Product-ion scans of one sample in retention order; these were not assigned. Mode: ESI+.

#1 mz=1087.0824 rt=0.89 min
<pre>
	166.0862 0.18
	188.0636 0.09
	350.1247 0.04
	549.1740 0.05
	588.1548 0.06
	922.0100 1.00
	923.0060 0.24
	923.1292 0.04
	924.0096 0.05
</pre>

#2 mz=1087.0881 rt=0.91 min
<pre>
	120.0823 0.04
	166.0889 0.11
	188.0655 0.09
	423.2124 0.05
	545.1940 0.05
	575.6444 0.06
	918.9531 0.06
	922.0121 1.00
	923.0140 0.21
	923.1476 0.05
	924.0211 0.09
</pre>

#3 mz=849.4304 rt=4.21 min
<pre>
	212.1349 0.19
	215.1373 0.23
	229.1527 0.11
	230.1058 0.11
	244.1256 0.16
	323.1644 0.15
	341.1833 1.00
	342.1841 0.19
	343.1874 0.14
	428.2167 0.20
	603.2726 0.10
	609.3631 0.10
	624.2386 0.12
	653.3594 0.11
	665.8760 0.11
	767.4017 0.10
	839.4581 0.10
	846.4171 0.14
</pre>

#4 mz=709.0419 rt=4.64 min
<pre>
	87.0982 0.12
	183.1068 0.12
	200.1379 1.00
	201.1426 0.12
	227.0971 0.15
	228.1315 0.47
	229.1545 0.26
	230.1138 0.11
	240.1323 0.14
	245.1117 0.60
	325.1859 0.15
	425.2041 0.21
	425.7189 0.11
	583.3278 0.14
	633.0035 0.23
	633.3370 0.31
	633.6699 0.18
	634.6587 0.12
</pre>

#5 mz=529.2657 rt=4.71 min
<pre>
	110.0729 0.07
	130.0625 0.12
	136.0729 0.13
	143.1144 0.07
	209.7872 0.07
	227.1176 1.00
	228.1198 0.16
	229.1259 0.08
	229.1546 0.20
	244.1815 0.11
	255.1127 0.81
	256.1136 0.24
	283.1062 0.21
	284.1133 0.13
	295.1248 0.07
	297.1295 0.07
	397.0791 0.07
	413.1594 0.07
</pre>

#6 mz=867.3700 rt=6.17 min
<pre>
	151.0082 0.03
	195.0594 0.04
	210.0491 0.04
	223.0570 0.03
	249.0765 0.04
	321.1763 0.03
	427.3735 0.03
	437.1831 0.06
	453.1668 1.00
	454.1678 0.29
	455.1645 0.17
	455.2286 0.03
	455.4155 0.03
	456.1689 0.03
	465.7056 0.03
	578.4857 0.03
	740.0743 0.03
	837.1138 0.03
</pre>

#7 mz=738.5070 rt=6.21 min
<pre>
	95.0850 0.19
	98.0661 0.19
	129.1036 0.22
	158.9070 0.18
	224.1396 0.18
	319.0147 0.20
	360.2103 0.20
	410.9125 0.19
	437.1915 0.43
	438.1958 0.19
	507.9900 0.18
	511.0009 0.21
	548.9943 0.18
	591.2321 0.18
	626.4327 0.18
	628.0409 0.21
	668.4876 0.26
	738.5018 1.00
</pre>

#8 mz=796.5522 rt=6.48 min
<pre>
	117.0973 0.15
	151.0084 0.17
	176.0690 0.20
	242.1450 0.14
	357.8216 0.14
	384.1144 0.14
	525.8917 0.15
	562.9805 0.17
	563.0135 0.14
	564.8311 0.22
	564.9161 0.14
	595.1044 0.14
	679.2927 0.17
	707.9825 0.16
	735.7497 0.14
	788.4089 0.16
	794.3704 0.14
	796.5482 1.00
</pre>

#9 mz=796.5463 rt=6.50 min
<pre>
	71.8796 0.21
	99.0823 0.24
	102.0908 0.29
	107.9678 0.21
	118.0909 0.23
	140.0623 0.22
	177.0514 0.22
	247.0475 0.21
	282.1527 0.22
	321.0230 0.22
	405.2050 0.21
	445.1816 0.25
	463.9055 0.21
	498.0638 0.27
	522.4093 0.20
	524.9933 0.19
	580.0165 0.19
	796.5527 1.00
</pre>

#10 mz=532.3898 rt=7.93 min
<pre>
	135.0037 0.37
	147.0022 0.36
	162.0421 0.54
	173.8420 0.47
	175.1369 0.47
	231.1337 0.40
	290.2142 0.62
	298.1655 0.50
	372.0279 0.48
	373.9283 0.37
	388.1459 0.38
	437.1987 0.38
	441.2943 0.59
	479.2093 0.42
	529.3075 0.49
	530.3096 0.69
	530.4836 0.41
	532.3910 1.00
</pre>

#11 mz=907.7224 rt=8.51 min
<pre>
	117.0901 0.06
	259.2341 0.06
	332.3418 0.06
	406.0310 0.05
	463.1749 0.05
	465.3558 1.00
	465.4102 0.12
	465.9406 0.05
	466.3578 0.44
	467.3592 0.13
	493.2676 0.05
	504.0369 0.05
	505.7030 0.06
	596.9545 0.05
	605.5580 0.05
	615.4209 0.05
	636.9651 0.05
	717.7231 0.05
</pre>

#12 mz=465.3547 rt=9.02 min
<pre>
	84.0815 0.06
	184.9982 0.07
	195.1239 0.07
	198.9665 0.06
	222.9777 0.11
	232.1265 0.07
	250.1547 0.06
	279.1499 0.07
	306.2065 0.09
	314.1726 0.06
	325.2339 0.07
	352.2227 0.08
	353.2278 0.08
	389.2480 0.08
	401.0157 0.06
	413.0030 0.08
	450.2478 0.06
	465.3537 1.00
</pre>

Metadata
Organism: Staphylococcus aureus
Acquired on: maXis
Preparation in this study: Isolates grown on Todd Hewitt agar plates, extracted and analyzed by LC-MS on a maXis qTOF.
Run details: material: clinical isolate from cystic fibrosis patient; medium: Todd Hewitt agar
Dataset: CF Strains Todd Hewitt Agar
Keywords: Cystic fibrosis, bacterial isolates
